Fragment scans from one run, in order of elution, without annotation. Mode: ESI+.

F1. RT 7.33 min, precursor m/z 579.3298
**Dominant [>50%]** 235.0006 / 262.9945 / 449.1946 / 579.3337
**Intermediate [15-50%]** 180.9908 / 188.9949 / 216.9895 / 244.9861 / 505.2549 / 523.2647

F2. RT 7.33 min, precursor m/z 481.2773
**Dominant [>50%]** 481.2806
**Minor [<15%]** 89.0596 / 119.0819 / 142.9532 / 207.1096 / 228.8046 / 351.2087 / 380.2612 / 478.2899 / 479.3304

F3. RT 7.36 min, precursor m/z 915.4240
**Dominant [>50%]** 601.3126
**Intermediate [15-50%]** 602.3168
**Minor [<15%]** 179.0648 / 247.9329 / 259.0291 / 315.0992 / 545.2502 / 603.3153 / 911.6298 / 912.6363

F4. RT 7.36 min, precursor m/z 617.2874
**Dominant [>50%]** 617.2894
**Intermediate [15-50%]** 615.4604
**Minor [<15%]** 215.1482 / 366.1357 / 402.2910 / 469.3202 / 474.6616 / 600.3932 / 613.9197 / 615.3082

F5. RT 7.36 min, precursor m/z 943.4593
**Dominant [>50%]** 601.3135
**Intermediate [15-50%]** 602.3140
**Minor [<15%]** 315.0972 / 443.1931 / 527.2441 / 603.3218 / 753.0142 / 938.1228 / 940.6189 / 941.6392

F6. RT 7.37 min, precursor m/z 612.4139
**Dominant [>50%]** 612.4137
**Minor [<15%]** 85.1011 / 337.1067 / 608.8745 / 609.3541 / 609.4049 / 609.8881 / 609.9338 / 610.3211 / 610.3967

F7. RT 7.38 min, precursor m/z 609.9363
**Dominant [>50%]** 608.3737
**Intermediate [15-50%]** 200.9467 / 215.1622 / 575.8295 / 601.9257 / 607.4112 / 608.4310 / 609.9283
**Minor [<15%]** 244.1461 / 331.1791

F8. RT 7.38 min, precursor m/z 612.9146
**Dominant [>50%]** 612.9166
**Minor [<15%]** 117.0909 / 186.1251 / 244.1673 / 337.1060 / 575.3340 / 575.8365 / 610.4117 / 611.3471 / 611.4023

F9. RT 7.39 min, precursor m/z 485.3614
**Dominant [>50%]** 485.3569
**Intermediate [15-50%]** 483.3802
**Minor [<15%]** 136.0947 / 202.9639 / 226.9516 / 335.2622 / 427.1063 / 478.8526 / 482.3797 / 483.3247

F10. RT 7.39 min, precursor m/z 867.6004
**Dominant [>50%]** 867.6019
**Intermediate [15-50%]** 863.5245 / 864.5282 / 865.5327 / 865.6378
**Minor [<15%]** 304.8304 / 318.2614 / 551.3359 / 862.0257 / 863.6090

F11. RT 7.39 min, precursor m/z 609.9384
**Dominant [>50%]** 117.0923 / 608.3768
**Intermediate [15-50%]** 175.1386 / 200.9512 / 437.2313 / 505.3333 / 575.3341 / 576.3608 / 606.0516 / 607.3823

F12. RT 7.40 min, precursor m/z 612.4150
**Dominant [>50%]** 612.4163
**Minor [<15%]** 117.0912 / 175.1293 / 186.1212 / 215.1472 / 601.9373 / 608.8597 / 609.3692 / 609.8631 / 609.9341

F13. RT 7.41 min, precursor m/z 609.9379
**Dominant [>50%]** 608.3753
**Intermediate [15-50%]** 81.0320 / 117.0929 / 151.0177 / 158.9645 / 186.1247 / 244.1702 / 357.2646 / 575.8371 / 609.9435

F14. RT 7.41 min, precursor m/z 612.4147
**Dominant [>50%]** 612.4168
**Minor [<15%]** 81.0302 / 99.0814 / 117.0918 / 186.1271 / 601.9150 / 608.8734 / 609.3873 / 609.9372 / 610.4411

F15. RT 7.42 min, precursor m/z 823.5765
**Dominant [>50%]** 823.5797
**Intermediate [15-50%]** 819.4861 / 820.4995
**Minor [<15%]** 266.9194 / 365.1259 / 483.3761 / 819.5811 / 820.5693 / 821.5035 / 821.5569

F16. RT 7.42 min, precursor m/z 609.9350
**Dominant [>50%]** 608.3708
**Intermediate [15-50%]** 186.1222 / 273.1800 / 399.2180 / 447.3102 / 575.3431 / 601.4219 / 607.4014 / 607.8702 / 609.9351

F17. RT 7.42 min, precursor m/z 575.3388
**Dominant [>50%]** 575.3344
**Intermediate [15-50%]** 261.1105
**Minor [<15%]** 337.1053 / 338.1093 / 365.1357 / 505.3217 / 572.3437 / 572.4252 / 573.3558 / 573.4020

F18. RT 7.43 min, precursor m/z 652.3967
**Dominant [>50%]** 337.1048
**Intermediate [15-50%]** 338.1053
**Minor [<15%]** 281.1353 / 290.9464 / 338.0700 / 339.1151 / 619.8606 / 641.9109 / 649.4481 / 652.3936

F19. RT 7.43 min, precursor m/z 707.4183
**Dominant [>50%]** 707.4237
**Intermediate [15-50%]** 337.1034 / 365.1368
**Minor [<15%]** 85.0982 / 413.3330 / 641.4095 / 705.3732 / 705.4160 / 705.4825 / 705.9112

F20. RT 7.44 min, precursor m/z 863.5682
**Dominant [>50%]** 243.1186 / 694.5077 / 760.4845 / 817.5831 / 825.2793 / 831.9587 / 859.5977 / 860.4355 / 861.0326 / 861.5980

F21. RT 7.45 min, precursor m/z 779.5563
**Dominant [>50%]** 779.5498
**Intermediate [15-50%]** 775.4689 / 776.4705
**Minor [<15%]** 89.0598 / 226.9446 / 337.1068 / 751.4408 / 774.0292 / 775.5452 / 775.5878

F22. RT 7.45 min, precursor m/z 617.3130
**Dominant [>50%]** 613.9208 / 617.3052
**Intermediate [15-50%]** 259.0329 / 315.1020 / 337.1043 / 613.4376 / 614.4189
**Minor [<15%]** 90.9752 / 186.9118 / 481.2513

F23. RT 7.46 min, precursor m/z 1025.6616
**Dominant [>50%]** 1025.6575
**Minor [<15%]** 350.2041 / 509.3116 / 518.8152 / 627.8321 / 979.6663 / 980.6607 / 1018.5886 / 1021.7479 / 1022.6710

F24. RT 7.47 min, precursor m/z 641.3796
**Dominant [>50%]** 641.3741
**Intermediate [15-50%]** 85.1084 / 325.1965
**Minor [<15%]** 162.9161 / 337.1217 / 365.1413 / 579.4256 / 612.3787 / 638.3567 / 639.4523

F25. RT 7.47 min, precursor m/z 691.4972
**Dominant [>50%]** 691.4996
**Minor [<15%]** 133.0855 / 204.1225 / 685.4453 / 685.9307 / 687.9277 / 688.3585 / 688.4805 / 689.3632 / 689.4576

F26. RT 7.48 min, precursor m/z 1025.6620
**Dominant [>50%]** 1025.6621
**Minor [<15%]** 186.9121 / 226.9431 / 336.9236 / 338.1196 / 409.7202 / 762.8071 / 979.6548 / 1021.6071 / 1021.7183

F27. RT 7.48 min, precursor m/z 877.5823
**Dominant [>50%]** 877.5859
**Minor [<15%]** 143.0875 / 226.9509 / 297.2424 / 309.2760 / 874.0408 / 874.5558 / 875.5091 / 875.5757 / 876.0267

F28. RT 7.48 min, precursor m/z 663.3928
**Dominant [>50%]** 663.3893
**Minor [<15%]** 183.1790 / 227.1230 / 263.9690 / 362.1921 / 445.3114 / 660.4692 / 661.3635 / 661.4511 / 661.5234

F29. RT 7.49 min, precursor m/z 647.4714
**Dominant [>50%]** 337.1050 / 647.4684
**Minor [<15%]** 337.0636 / 338.1137 / 533.3684 / 551.2816 / 612.4091 / 612.9198 / 641.9076 / 645.4116

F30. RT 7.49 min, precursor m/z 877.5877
**Dominant [>50%]** 877.5866
**Minor [<15%]** 158.9667 / 239.2085 / 313.2054 / 365.1139 / 858.6841 / 874.5564 / 875.5049 / 875.5911 / 876.0126

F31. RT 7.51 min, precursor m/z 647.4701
**Dominant [>50%]** 337.1052 / 647.4695
**Minor [<15%]** 205.9353 / 275.2243 / 306.1081 / 619.3596 / 625.6323 / 641.4123 / 644.4425 / 645.4368

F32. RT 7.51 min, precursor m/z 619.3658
**Dominant [>50%]** 619.3679
**Minor [<15%]** 121.0682 / 193.1159 / 337.1080 / 553.8202 / 599.4276 / 615.7400 / 617.3240 / 617.3753 / 617.4391

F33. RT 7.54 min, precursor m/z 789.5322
**Dominant [>50%]** 789.5338
**Minor [<15%]** 184.0720 / 685.4010 / 751.9451 / 785.5855 / 786.5253 / 787.4291 / 787.5195 / 787.5757 / 787.9291

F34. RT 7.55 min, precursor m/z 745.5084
**Dominant [>50%]** 745.5052
**Minor [<15%]** 184.0724 / 309.2798 / 329.2101 / 436.2499 / 497.3917 / 707.4204 / 707.9316 / 741.4612 / 743.5299

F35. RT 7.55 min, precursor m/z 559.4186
**Dominant [>50%]** 559.4168
**Minor [<15%]** 207.1348 / 255.8024 / 301.1834 / 301.2140 / 373.0947 / 519.3068 / 553.3505 / 556.3326 / 557.3803

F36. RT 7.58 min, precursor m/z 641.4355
**Dominant [>50%]** 641.4354
**Minor [<15%]** 117.0898 / 244.1685 / 301.2081 / 325.2172 / 326.2025 / 337.1133 / 338.1136 / 638.3810 / 639.4705

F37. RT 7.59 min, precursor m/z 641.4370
**Dominant [>50%]** 641.4363
**Minor [<15%]** 117.0929 / 175.1332 / 305.1562 / 337.1036 / 530.1977 / 575.3358 / 630.9631 / 638.9529 / 639.4620

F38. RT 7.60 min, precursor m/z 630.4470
**Dominant [>50%]** 117.0939 / 186.1312 / 597.3469
**Intermediate [15-50%]** 175.1355 / 233.1797 / 597.8519 / 619.3978 / 619.8970 / 620.3903 / 621.4227

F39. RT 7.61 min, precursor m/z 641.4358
**Dominant [>50%]** 641.4365
**Minor [<15%]** 117.0904 / 215.1497 / 233.1726 / 325.1994 / 337.1056 / 577.4001 / 638.3878 / 638.9547 / 639.4529

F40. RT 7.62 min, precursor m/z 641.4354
**Dominant [>50%]** 641.4360
**Minor [<15%]** 81.0316 / 117.0923 / 175.1300 / 186.1233 / 215.1472 / 273.1907 / 291.2197 / 638.9665 / 639.4631

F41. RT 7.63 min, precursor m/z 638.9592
**Dominant [>50%]** 117.0922 / 215.1404 / 244.1678 / 638.9677
**Intermediate [15-50%]** 175.1350 / 186.1248 / 313.1948 / 325.1940 / 637.3812 / 637.4451

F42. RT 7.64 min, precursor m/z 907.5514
**Dominant [>50%]** 907.5507
**Minor [<15%]** 124.9384 / 313.2411 / 327.2352 / 357.2604 / 445.3258 / 577.4044 / 903.6215 / 903.6733 / 905.6140

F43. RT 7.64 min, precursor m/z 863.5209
**Dominant [>50%]** 863.5230
**Minor [<15%]** 357.2542 / 401.2829 / 415.1845 / 489.3385 / 551.3199 / 591.3020 / 860.6609 / 861.5420 / 861.5956

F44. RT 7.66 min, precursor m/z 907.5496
**Dominant [>50%]** 907.5491
**Minor [<15%]** 206.1145 / 327.2339 / 357.2680 / 358.2734 / 401.2895 / 445.3127 / 503.2328 / 547.2592 / 903.5585

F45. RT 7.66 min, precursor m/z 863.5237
**Dominant [>50%]** 863.5223
**Minor [<15%]** 313.2380 / 401.2868 / 402.3045 / 415.1869 / 489.3443 / 549.3814 / 647.6496 / 827.0187 / 861.5952

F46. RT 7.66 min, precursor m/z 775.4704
**Dominant [>50%]** 775.4700
**Minor [<15%]** 87.0445 / 99.0492 / 164.9317 / 732.7797 / 771.5797 / 772.4417 / 772.5093 / 773.4490 / 773.5126

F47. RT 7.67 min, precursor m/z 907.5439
**Dominant [>50%]** 907.5524
**Minor [<15%]** 313.2444 / 362.9203 / 445.3170 / 460.2133 / 490.3420 / 503.2411 / 903.6417 / 904.6279 / 905.6155

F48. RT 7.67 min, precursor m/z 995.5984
**Dominant [>50%]** 995.6024
**Minor [<15%]** 191.0705 / 226.9527 / 445.3236 / 489.3378 / 499.0714 / 533.3741 / 944.1135 / 991.6122 / 993.7233

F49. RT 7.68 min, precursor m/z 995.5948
**Dominant [>50%]** 995.6063
**Minor [<15%]** 141.1669 / 226.9528 / 380.9489 / 445.3087 / 489.3454 / 635.3123 / 787.4359 / 800.9715 / 833.1777

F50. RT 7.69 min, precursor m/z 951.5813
**Dominant [>50%]** 951.5783
**Minor [<15%]** 85.0997 / 445.3492 / 510.3939 / 533.3672 / 685.4532 / 755.4889 / 948.6083 / 948.6682 / 949.6393

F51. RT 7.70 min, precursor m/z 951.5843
**Dominant [>50%]** 951.5758
**Minor [<15%]** 226.9570 / 357.2590 / 401.2881 / 489.3397 / 490.3123 / 529.2746 / 533.3732 / 932.5451 / 949.5832

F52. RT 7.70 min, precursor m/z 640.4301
**Dominant [>50%]** 640.4296
**Intermediate [15-50%]** 337.1020 / 637.4257
**Minor [<15%]** 99.0802 / 117.0902 / 175.1370 / 325.1956 / 575.3448 / 637.8903 / 638.3913

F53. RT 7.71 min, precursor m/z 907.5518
**Dominant [>50%]** 907.5507
**Minor [<15%]** 226.9472 / 357.2661 / 401.2869 / 445.3106 / 459.2142 / 489.3401 / 490.3363 / 547.2543 / 905.5405

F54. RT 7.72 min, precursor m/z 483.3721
**Dominant [>50%]** 481.3660
**Intermediate [15-50%]** 85.1031 / 86.1016 / 109.1065 / 186.9165 / 369.2751 / 470.2306 / 477.1233 / 481.2812 / 481.3128

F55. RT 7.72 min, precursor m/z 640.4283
**Dominant [>50%]** 640.4327
**Intermediate [15-50%]** 325.1996
**Minor [<15%]** 177.1106 / 337.1055 / 604.3500 / 637.3939 / 638.3770 / 638.4321 / 638.5308 / 638.5992

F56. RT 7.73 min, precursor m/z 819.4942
**Dominant [>50%]** 819.4940
**Minor [<15%]** 415.1763 / 416.1818 / 445.3178 / 503.2313 / 656.4403 / 766.0166 / 815.5789 / 815.9197 / 817.5530

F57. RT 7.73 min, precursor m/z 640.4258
**Dominant [>50%]** 640.4279
**Minor [<15%]** 242.9205 / 273.1864 / 302.1881 / 337.1022 / 637.4243 / 637.8904 / 637.9573 / 638.4003 / 638.4532

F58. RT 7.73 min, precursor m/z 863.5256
**Dominant [>50%]** 863.5213
**Minor [<15%]** 133.0914 / 357.2633 / 401.2863 / 459.2104 / 551.3159 / 859.0544 / 859.5662 / 860.5549 / 861.5649

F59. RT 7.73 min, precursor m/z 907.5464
**Dominant [>50%]** 907.5491
**Minor [<15%]** 169.0278 / 226.9526 / 294.9341 / 357.2557 / 401.2901 / 459.2205 / 904.6508 / 905.5361 / 905.6245

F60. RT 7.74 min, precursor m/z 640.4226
**Dominant [>50%]** 640.4288
**Minor [<15%]** 214.1405 / 325.1999 / 337.1103 / 630.4485 / 637.3976 / 637.8870 / 638.3653 / 638.4252 / 638.5135

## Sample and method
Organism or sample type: Homo sapiens
Acquired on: maXis
Preparation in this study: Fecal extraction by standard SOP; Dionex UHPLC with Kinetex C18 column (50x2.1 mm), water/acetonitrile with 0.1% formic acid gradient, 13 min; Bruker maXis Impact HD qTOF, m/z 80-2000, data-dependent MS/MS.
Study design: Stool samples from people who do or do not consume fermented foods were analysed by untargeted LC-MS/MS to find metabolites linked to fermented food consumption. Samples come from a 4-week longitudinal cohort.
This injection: material: feces
Project: Danone fermentation study
